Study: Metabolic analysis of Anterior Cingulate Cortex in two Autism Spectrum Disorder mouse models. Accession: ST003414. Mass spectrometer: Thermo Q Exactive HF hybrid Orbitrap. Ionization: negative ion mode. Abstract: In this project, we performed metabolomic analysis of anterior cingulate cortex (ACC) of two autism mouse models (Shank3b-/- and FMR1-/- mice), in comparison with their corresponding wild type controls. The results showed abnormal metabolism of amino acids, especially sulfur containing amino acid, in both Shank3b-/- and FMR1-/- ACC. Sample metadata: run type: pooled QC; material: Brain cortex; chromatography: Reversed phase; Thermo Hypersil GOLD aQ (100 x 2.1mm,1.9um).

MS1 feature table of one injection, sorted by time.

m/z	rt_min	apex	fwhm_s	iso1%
989.0411	12.40	3.7e5	3	-
934.5930	12.40	3.7e5	3	-
996.4431	12.40	3.6e5	3	-
987.1608	12.40	3.3e5	3	-
935.3710	12.40	3.2e5	4	-
992.5654	12.40	3.2e5	1	-
882.9871	12.40	3.0e5	3	-
838.2367	12.40	3.0e5	3	-
990.1003	12.41	1.4e6	4	-
841.2836	12.41	1.3e6	3	-
990.1590	12.41	1.3e6	4	27
931.8205	12.41	1.2e6	3	18
989.8054	12.41	1.2e6	4	-
931.6531	12.41	1.1e6	3	-
882.6711	12.41	1.1e6	4	14
986.5748	12.41	1.0e6	4	-
986.7518	12.41	9.9e5	4	33
986.5158	12.41	9.4e5	4	-
937.9784	12.41	9.4e5	4	-
938.0895	12.41	9.3e5	3	-
993.4488	12.41	8.9e5	4	29
993.2126	12.41	8.6e5	4	-
885.8254	12.41	8.5e5	3	-
841.2337	12.41	8.4e5	3	-
931.8761	12.41	8.4e5	4	-
938.2572	12.41	8.3e5	2	-
841.4338	12.41	8.1e5	3	-
931.5974	12.41	8.0e5	4	101
885.5089	12.41	7.9e5	5	-
838.4373	12.41	7.8e5	4	28
844.0294	12.41	7.6e5	1	-
841.4842	12.41	7.1e5	4	-
934.6484	12.41	6.9e5	3	195
990.2770	12.41	6.9e5	3	-
841.1836	12.41	6.5e5	4	-
838.4871	12.41	6.3e5	3	-
844.1297	12.41	6.2e5	2	-
801.1741	12.41	6.2e5	4	-
885.9304	12.41	5.9e5	3	-
993.5665	12.41	5.7e5	4	-
882.5133	12.41	5.7e5	4	47
838.5878	12.41	5.7e5	4	-
888.3995	12.41	5.2e5	3	-
838.6380	12.41	5.1e5	3	-
888.8738	12.41	5.0e5	4	37
798.5119	12.41	4.7e5	5	-
992.3893	12.41	4.6e5	1	-
838.2870	12.41	4.5e5	4	-
801.0791	12.41	4.2e5	2	-
844.2301	12.41	4.1e5	4	-
764.6662	12.41	4.0e5	2	-
937.0357	12.41	3.5e5	5	-
891.6066	12.41	3.5e5	4	-
937.1456	12.41	3.5e5	2	-
887.5062	12.41	3.4e5	4	-
798.7020	12.41	3.2e5	2	-
884.6142	12.41	3.2e5	2	-
764.6209	12.41	3.1e5	3	-
933.9272	12.41	3.1e5	2	-
936.9787	12.41	3.0e5	3	-
934.8159	12.41	1.1e6	4	-
935.0389	12.41	1.1e6	4	-
885.4561	12.41	7.4e5	3	-
882.7770	12.41	6.7e5	4	-
935.2058	12.41	6.7e5	4	-
986.3971	12.41	6.2e5	4	52
841.0832	12.41	5.7e5	2	75
801.2223	12.41	5.5e5	4	-
993.6254	12.41	5.3e5	3	-
996.7388	12.41	4.6e5	4	-
882.4066	12.41	4.5e5	3	58
801.0314	12.41	4.3e5	3	98
987.0446	12.41	3.6e5	3	-
798.6546	12.41	3.5e5	3	-
800.9841	12.41	3.2e5	4	-
798.6076	12.41	3.2e5	4	-
844.3804	12.41	3.1e5	3	-
938.4237	12.41	3.1e5	5	-
803.9330	12.41	3.0e5	4	-
843.9795	12.41	3.0e5	4	72
888.9273	12.41	2.9e5	4	-
885.7729	12.42	9.2e5	4	-
888.6635	12.42	7.6e5	5	-
989.6873	12.42	7.3e5	4	-
838.5377	12.42	6.9e5	5	-
838.3875	12.42	6.5e5	3	-
882.8296	12.42	6.4e5	2	-
993.0359	12.42	6.2e5	4	-
888.5053	12.42	4.9e5	6	-
996.5030	12.42	4.5e5	4	-
888.9786	12.42	3.3e5	4	-
897.5942	12.42	3.0e5	2	-
992.4492	12.42	3.0e5	4	-
838.3368	12.42	6.5e5	3	22
993.5075	12.42	6.0e5	4	27
941.1403	12.42	4.7e5	2	-
882.8819	12.42	4.2e5	5	-
941.0842	12.42	3.9e5	4	-
988.9232	12.42	3.6e5	3	-
990.5088	12.42	3.5e5	2	-
